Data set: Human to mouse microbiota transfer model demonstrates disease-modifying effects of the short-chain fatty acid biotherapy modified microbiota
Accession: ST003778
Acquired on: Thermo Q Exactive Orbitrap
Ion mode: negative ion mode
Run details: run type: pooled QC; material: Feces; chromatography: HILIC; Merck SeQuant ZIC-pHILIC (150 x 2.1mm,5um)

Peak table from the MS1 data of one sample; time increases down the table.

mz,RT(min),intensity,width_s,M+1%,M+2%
179.0586,9.06,1.9e5,18,22,-
205.6062,9.06,1.4e5,16,-,-
716.3015,9.06,9.9e4,18,38,-
312.9146,9.07,3.4e5,126,-,-
310.8772,9.07,1.8e5,125,-,-
416.8410,9.07,1.7e5,102,-,-
350.8693,9.09,1.6e5,106,-,-
268.9241,9.09,1.5e5,107,-,-
718.7584,9.09,4.6e4,51,-,-
412.2195,9.11,3.4e5,16,21,-
272.9214,9.11,1.7e5,126,-,-
372.1885,9.11,5.3e4,21,-,-
484.8499,9.12,1.2e5,87,-,-
250.9396,9.12,4.4e4,52,-,-
628.7689,9.17,6.2e4,79,-,-
207.9449,9.17,5.1e4,81,-,-
377.9823,9.18,8.4e4,80,-,-
352.8634,9.20,7.2e4,63,-,-
333.8815,9.23,4.5e4,17,-,-
398.2039,9.25,1.6e5,16,-,-
306.8970,9.25,5.9e4,79,-,-
378.8870,9.26,9.0e4,92,-,-
200.9417,9.26,6.3e4,117,-,-
190.0368,9.28,1.0e5,24,-,-
522.8051,9.28,7.4e4,87,-,-
450.8417,9.28,6.7e4,32,-,-
356.9037,9.30,8.0e4,75,-,-
185.1054,9.31,2.7e5,58,-,-
238.9127,9.31,7.0e4,51,-,-
145.9705,9.33,5.5e4,105,-,-
173.0929,9.34,3.2e5,21,-,-
134.0470,9.34,2.7e5,14,-,-
197.0445,9.34,4.5e4,28,-,-
418.8659,9.36,7.2e4,48,-,-
458.8282,9.36,4.4e4,62,-,-
110.9756,9.37,3.1e5,14,-,-
563.3110,9.37,9.2e4,14,49,-
116.9284,9.39,2.5e5,4,-,-
206.0464,9.39,1.3e5,141,-,-
288.8856,9.39,7.6e4,58,-,-
185.6073,9.39,6.9e4,41,-,-
159.0773,9.39,5.0e4,13,-,-
253.1304,9.41,3.6e5,19,12,-
421.2197,9.41,5.4e4,11,-,-
296.1361,9.42,2.3e5,13,14,-
367.8812,9.42,1.4e5,47,-,-
364.8726,9.42,1.3e5,53,-,-
375.8685,9.44,7.5e4,18,-,-
344.8767,9.47,1.5e5,57,-,-
405.8458,9.47,5.1e4,23,-,-
341.1825,9.49,3.1e5,18,19,-
89.0242,9.49,1.9e5,9,-,-
286.9222,9.49,4.7e4,57,-,-
291.8949,9.50,1.8e5,54,-,-
612.7954,9.50,1.7e5,87,12,-
500.8161,9.50,1.4e5,85,-,-
355.8725,9.50,7.7e4,54,-,-
547.7324,9.50,7.3e4,22,-,-
352.8933,9.50,7.0e4,54,-,-
199.0723,9.50,6.6e4,28,-,-
408.8541,9.50,6.2e4,41,-,-
440.8596,9.52,2.6e5,97,-,-
546.8225,9.52,1.0e5,89,-,-
328.0449,9.52,1.0e5,14,-,-
292.9113,9.52,5.0e4,15,-,-
361.8664,9.52,4.6e4,40,-,-
360.0709,9.53,1.1e5,13,-,-
417.8552,9.53,8.7e4,48,-,-
356.8844,9.53,7.5e4,36,-,-
440.8863,9.53,6.3e4,93,-,-
540.8102,9.53,5.5e4,54,-,-
91.0399,9.53,5.2e4,129,-,-
353.8761,9.53,4.5e4,35,-,-
267.0653,9.55,1.6e5,17,-,-
364.8194,9.55,5.5e4,14,-,-
503.8227,9.55,4.6e4,19,-,-
222.9146,9.56,2.5e5,118,-,-
394.8499,9.56,1.9e5,78,-,-
311.8914,9.56,1.5e5,46,-,-
434.8414,9.56,1.1e5,85,-,-
456.8327,9.56,8.4e4,94,-,-
336.8875,9.56,7.8e4,36,36,-
310.1768,9.56,5.2e4,29,-,-
142.9170,9.56,5.1e4,115,-,-
1096.4681,9.56,4.7e4,19,61,-
347.8854,9.58,2.3e5,56,-,-
328.8782,9.58,2.2e5,97,-,-
262.9069,9.58,1.4e5,109,-,-
246.9296,9.58,1.3e5,95,-,-
258.9089,9.58,7.8e4,45,-,-
548.2337,9.58,4.4e4,24,-,-
244.1299,9.60,2.6e5,25,12,-
172.9577,9.60,1.5e5,128,-,-
180.9579,9.60,1.4e5,107,-,-
397.8589,9.60,1.1e5,51,-,-
824.7237,9.60,8.4e4,52,-,-
239.9294,9.60,5.6e4,43,-,-
250.9203,9.61,9.7e4,53,-,-
606.7793,9.61,6.3e4,58,-,-
95.9854,9.61,6.0e4,123,-,-
409.8660,9.61,5.9e4,16,-,-
160.9492,9.63,1.8e5,143,-,-
160.0613,9.64,2.8e5,25,-,-
506.8313,9.64,2.1e5,90,-,-
303.9024,9.64,8.1e4,51,-,-
562.7975,9.64,5.2e4,46,-,-
156.9430,9.66,3.7e5,134,-,-
203.1035,9.66,1.3e5,25,-,-
389.8721,9.66,7.1e4,38,-,-
341.8683,9.66,5.4e4,18,-,-
300.8944,9.66,5.3e4,23,-,-
223.0833,9.67,5.6e4,14,-,-
100.9741,9.67,4.5e4,13,-,-
292.1399,9.69,1.9e5,28,-,-
417.9747,9.69,4.9e4,107,-,-
146.9657,9.71,2.1e5,113,-,-
250.0364,9.72,9.5e4,137,-,-
215.1035,9.75,4.7e4,37,-,-
89.0152,9.77,1.2e5,8,-,-
377.1351,9.77,7.8e4,14,-,-
187.0722,9.77,5.5e4,15,-,-
251.1067,9.77,5.3e4,9,-,-
89.0345,9.78,1.3e5,6,-,-
451.1183,9.78,6.3e4,14,-,-
481.1275,9.80,4.4e4,13,-,-
459.1466,9.82,8.9e4,13,-,-
538.2890,9.82,5.0e4,7,-,-
369.1151,9.83,7.9e4,13,-,-
565.1104,9.83,5.2e4,11,-,-
587.9288,9.83,4.9e4,10,-,-
714.4729,9.85,2.0e5,20,-,-
347.1333,9.85,1.2e5,13,-,-
204.0640,9.85,1.2e5,9,-,-
170.9967,9.85,8.9e4,127,-,-
576.9651,9.85,8.8e4,11,-,-
248.0538,9.85,8.3e4,9,-,-
182.9311,9.85,6.6e4,135,-,-
351.1321,9.85,5.3e4,5,-,-
228.9567,9.85,4.7e4,96,-,-
329.1227,9.86,1.1e5,8,-,-
249.0490,9.86,6.8e4,7,-,-
233.1545,9.86,5.1e4,22,-,-
437.1647,9.88,3.4e5,13,25,-
717.3057,9.88,5.5e4,10,-,-
415.9925,9.88,4.8e4,8,-,-
715.4691,9.89,2.1e5,17,-,-
537.2874,9.89,1.9e5,17,-,-
325.1510,9.89,1.6e5,15,-,-
147.0449,9.89,1.1e5,15,-,-
533.0008,9.89,1.0e5,11,-,-
510.9928,9.89,9.1e4,9,-,-
119.0500,9.89,5.5e4,14,-,-
554.9821,9.91,1.0e5,14,-,-
154.0508,9.91,8.5e4,9,-,-
167.9316,9.91,7.4e4,11,-,-
660.9462,9.91,7.3e4,18,-,-
146.0456,9.91,6.5e4,6,-,-
163.0614,9.91,5.9e4,8,-,-
229.0826,9.91,5.8e4,12,-,-
405.0295,9.92,3.3e5,15,-,-
471.0008,9.92,2.0e5,14,-,-
761.4579,9.92,1.7e5,16,46,-
357.6473,9.92,7.0e4,12,-,-
427.0374,9.92,6.7e4,9,-,-
250.1445,9.92,4.8e4,21,-,-
327.1666,9.92,4.8e4,6,-,-
535.2893,9.94,4.0e5,25,37,-
675.2618,9.94,1.1e5,9,-,-
139.9754,9.94,1.1e5,29,-,-
226.0831,9.94,8.8e4,11,-,-
144.9809,9.94,7.7e4,10,-,-
145.9835,9.94,7.4e4,16,-,-
111.0199,9.94,6.3e4,16,-,-
716.3008,9.95,1.8e5,17,-,-
709.0987,9.95,1.3e5,11,-,-
742.4944,9.95,1.3e5,14,-,-
593.6723,9.95,7.4e4,9,-,-
119.0348,9.95,7.2e4,130,-,-
139.0069,9.95,5.9e4,131,-,-
164.0351,9.97,1.7e5,20,-,-
87.0085,9.97,1.6e5,19,-,-
101.0242,9.97,1.5e5,48,-,-
115.0205,9.97,1.1e5,12,-,-
449.0187,9.97,9.4e4,10,-,-
148.4242,9.97,6.1e4,5,-,-
237.0431,9.98,2.3e5,4,-,-
625.1166,9.98,1.9e5,9,-,-
125.0242,9.98,9.9e4,7,-,-
93.9721,9.98,8.9e4,9,-,-
604.1388,9.98,8.2e4,7,-,-
647.0976,9.98,6.5e4,6,-,-
140.9655,10.00,1.6e5,86,-,-
317.0630,10.00,1.3e5,7,-,-
126.6805,10.00,1.2e5,5,-,-
124.0014,10.00,1.1e5,17,-,-
399.0128,10.00,8.9e4,12,-,-
166.9836,10.00,8.1e4,13,-,-
317.1248,10.01,2.4e5,22,-,-
863.2126,10.01,1.4e5,10,-,-
96.9773,10.01,1.1e5,144,-,-
89.0147,10.03,3.9e5,13,-,-
779.2309,10.03,2.1e5,7,-,-
140.0714,10.03,1.4e5,10,-,-
157.0867,10.03,1.3e5,9,-,-
300.0689,10.03,1.1e5,5,-,-
603.1359,10.05,3.7e5,11,-,-
343.0347,10.05,2.6e5,11,-,-
500.1706,10.06,2.1e5,8,-,-
1017.3292,10.06,2.1e5,9,-,-
239.1398,10.06,1.6e5,13,-,-
692.4286,10.06,1.4e5,5,-,-
116.0351,10.06,9.7e4,12,-,-
411.0559,10.08,1.7e5,10,-,-
93.9724,10.09,2.5e5,6,-,-
321.0724,10.09,1.8e5,5,-,-
147.0297,10.09,1.0e5,12,-,-
359.0212,10.11,1.7e5,12,-,-
138.0194,10.11,1.5e5,14,-,-
167.0577,10.11,1.4e5,72,-,-
160.9491,10.12,2.2e5,6,-,-
98.9666,10.12,2.0e5,60,-,-
758.2514,10.12,1.8e5,17,-,-
520.1544,10.14,1.9e5,12,-,-
395.1113,10.18,2.7e5,14,-,-
455.1803,10.23,3.5e5,14,-,-
95.9799,10.26,2.2e5,5,-,-
161.0452,10.38,2.5e5,10,-,-
143.1073,10.39,2.5e5,7,-,-
134.8651,10.45,3.7e5,13,-,-
132.8676,10.45,3.4e5,18,-,-
995.3445,10.56,3.9e5,27,-,-
118.7983,10.56,3.8e5,9,-,-
106.9803,10.58,4.0e5,10,-,-
581.1536,10.74,1.6e5,5,-,-
169.0981,10.76,2.6e5,44,-,-
282.2515,10.76,2.5e5,20,-,-
168.0499,10.76,1.4e5,135,-,-
372.2211,10.77,2.3e5,14,-,-
779.2294,10.77,1.9e5,5,-,-
239.1398,10.77,1.7e5,7,-,-
124.0402,10.79,1.4e5,3,-,-
788.5436,10.79,1.4e5,62,-,-
692.4314,10.79,1.1e5,6,-,-
411.0566,10.79,8.4e4,4,-,-
739.4969,10.80,3.6e5,121,-,-
603.1345,10.80,3.0e5,10,-,-
917.5985,10.80,2.8e5,7,-,-
863.2122,10.80,1.4e5,5,-,-
295.0492,10.80,1.4e5,4,-,-
885.1971,10.80,9.7e4,4,-,-
330.1668,10.80,9.0e4,8,-,-
214.8325,10.80,8.6e4,87,-,-
101.7354,10.80,6.9e4,4,-,-
145.9836,10.80,6.8e4,154,-,-
709.0989,10.82,1.5e5,6,-,-
281.1116,10.82,1.4e5,8,-,-
427.0372,10.82,1.0e5,9,-,-
647.0993,10.82,8.9e4,5,-,-
744.5518,10.82,7.9e4,10,-,-
129.0920,10.82,6.4e4,89,-,-
205.1593,10.82,5.8e4,8,-,-
597.3857,10.82,5.3e4,7,-,-
405.0293,10.83,3.9e5,11,-,-
471.0009,10.83,2.3e5,11,-,-
625.1176,10.83,1.9e5,8,-,-
533.0021,10.83,1.3e5,10,-,-
135.0310,10.85,1.8e5,18,-,-
510.9919,10.85,9.4e4,11,-,-
815.0612,10.85,8.1e4,6,-,-
731.0787,10.85,7.5e4,7,-,-
536.2925,10.85,5.5e4,25,-,-
793.0765,10.85,5.0e4,4,-,-
381.0107,10.85,4.5e4,7,-,-
554.9829,10.87,1.7e5,9,-,-
226.1642,10.87,1.3e5,43,-,-
449.0205,10.87,1.1e5,9,-,-
464.9846,10.87,7.6e4,8,-,-
293.1142,10.87,5.6e4,25,-,-
761.4572,10.87,5.4e4,11,-,-
548.9685,10.87,5.3e4,6,-,-
576.9652,10.88,1.4e5,11,-,-
638.9625,10.88,5.8e4,7,-,-
701.5105,10.88,4.3e4,18,-,-
660.9461,10.90,1.2e5,10,-,-
654.9287,10.90,5.5e4,6,-,-
676.9143,10.90,5.1e4,12,-,-
570.9509,10.90,4.9e4,12,-,-
455.9305,10.90,4.4e4,7,-,-
203.0671,10.91,2.2e5,20,-,-
535.2890,10.91,1.7e5,27,-,-
531.2547,10.91,1.1e5,26,-,-
682.9278,10.91,4.7e4,10,-,-
424.9377,10.91,4.6e4,8,-,-
146.0364,10.93,6.9e4,10,-,-
485.9093,10.93,5.3e4,7,-,-
453.3342,10.94,4.9e4,37,-,-
303.6130,10.94,4.7e4,13,-,-
296.1361,10.96,2.1e5,17,-,-
168.0276,10.96,1.4e5,15,-,-
537.2878,10.96,6.2e4,22,-,-
104.0352,10.96,5.6e4,19,-,-
608.2328,10.96,4.9e4,14,-,-
822.5783,10.96,4.4e4,21,-,-
533.2525,10.97,1.1e5,26,35,-
231.0232,10.97,6.3e4,15,-,-
273.9920,10.97,5.1e4,14,-,-
126.0559,10.97,4.9e4,52,-,-
116.0351,10.99,3.1e5,26,-,-
490.3053,10.99,1.2e5,32,-,-
208.0201,10.99,5.6e4,17,-,-
426.1357,10.99,4.7e4,19,-,-
794.5515,10.99,4.5e4,12,-,-
126.0195,11.01,2.5e5,14,-,-
98.0245,11.01,7.0e4,23,-,-
316.1511,11.01,6.4e4,20,-,-
146.0412,11.02,1.5e5,11,-,-
190.5828,11.02,1.4e5,14,-,-
130.0707,11.02,1.2e5,7,-,-
130.1056,11.02,1.0e5,9,-,-
146.0259,11.02,8.1e4,7,-,-
135.0451,11.02,4.5e4,51,-,-
404.1547,11.04,1.2e5,14,-,-
178.0719,11.04,7.0e4,12,-,-
230.0282,11.04,4.4e4,17,-,-
553.9434,11.05,6.3e4,11,-,-
487.9715,11.05,5.2e4,10,-,-
189.9427,11.05,4.6e4,162,-,-
283.1640,11.07,1.3e5,10,-,-
206.0464,11.07,1.3e5,156,-,-
215.0647,11.07,6.6e4,16,-,-
188.0459,11.07,4.4e4,17,-,-
214.0696,11.08,1.4e5,15,-,-
225.0990,11.08,7.7e4,18,-,-
159.0773,11.10,2.7e5,14,-,-
170.0797,11.12,1.4e5,15,-,-
167.0578,11.12,1.2e5,107,-,-
522.8052,11.12,6.4e4,90,-,-
377.9824,11.13,5.2e4,82,-,-
245.1141,11.15,2.4e5,13,13,-
784.1488,11.15,9.4e4,15,39,-
136.0402,11.15,6.2e4,21,-,-
353.1576,11.16,1.6e5,15,-,-
642.3458,11.16,6.9e4,15,-,-
267.0647,11.16,4.8e4,12,-,-
268.9242,11.18,1.7e5,163,-,-
244.9055,11.18,1.2e5,163,-,-
718.7595,11.18,7.2e4,117,-,-
416.8408,11.20,1.4e5,161,-,-
227.1036,11.20,6.7e4,15,-,-
312.0109,11.21,7.7e4,64,-,-
100.9961,11.21,5.5e4,9,-,-
350.8691,11.23,1.2e5,161,-,-
357.8842,11.23,4.5e4,11,-,-
250.0365,11.24,9.8e4,125,-,-
100.9967,11.24,5.1e4,9,-,-
840.6955,11.24,4.5e4,47,-,-
310.8773,11.26,1.2e5,162,-,-
652.7866,11.26,5.4e4,120,-,-
548.8177,11.27,4.4e4,7,-,-
280.9047,11.29,4.8e4,12,-,-
204.9130,11.31,1.6e5,172,-,-
908.6977,11.31,4.7e4,112,-,-
233.0776,11.32,2.9e5,16,10,-
438.1704,11.32,1.3e5,15,-,-
144.9709,11.32,5.0e4,7,-,-
232.0260,11.34,6.4e4,13,-,-
459.1490,11.34,5.6e4,13,-,-
189.0879,11.35,2.4e5,16,-,-
171.0662,11.35,1.5e5,18,-,-
218.0801,11.35,1.1e5,16,-,-
187.0974,11.35,1.1e5,28,-,-
188.0362,11.35,7.0e4,14,-,-
363.1196,11.35,5.1e4,15,-,-
172.9577,11.37,1.9e5,33,-,-
116.9284,11.37,1.5e5,4,-,-
106.0409,11.37,1.5e5,4,-,-
233.0210,11.40,6.4e4,13,-,-
100.9978,11.42,5.1e4,10,-,-
219.0982,11.45,1.1e5,35,-,-
114.0377,11.45,9.6e4,16,-,-
313.9084,11.45,6.1e4,21,-,-
145.9706,11.47,1.4e5,26,-,-
288.1563,11.47,1.1e5,40,-,-
101.9807,11.48,2.1e5,29,-,-
207.0750,11.48,6.8e4,13,-,-
235.9533,11.48,4.6e4,44,-,-
251.0648,11.50,1.1e5,14,-,-
167.9316,11.50,8.0e4,41,-,-
313.0392,11.50,6.4e4,13,-,-
513.2093,11.50,5.1e4,16,35,-
333.1494,11.51,6.8e4,13,-,-
379.8804,11.51,5.3e4,20,-,-
185.9631,11.51,4.5e4,17,-,-
516.3296,11.53,1.5e5,62,-,-
123.9886,11.53,7.2e4,26,-,-
423.1516,11.53,6.7e4,13,-,-
269.0757,11.53,5.2e4,16,-,-
165.5693,11.54,8.6e4,14,-,-
354.1279,11.54,4.6e4,15,-,-
419.8697,11.56,5.0e4,40,-,-
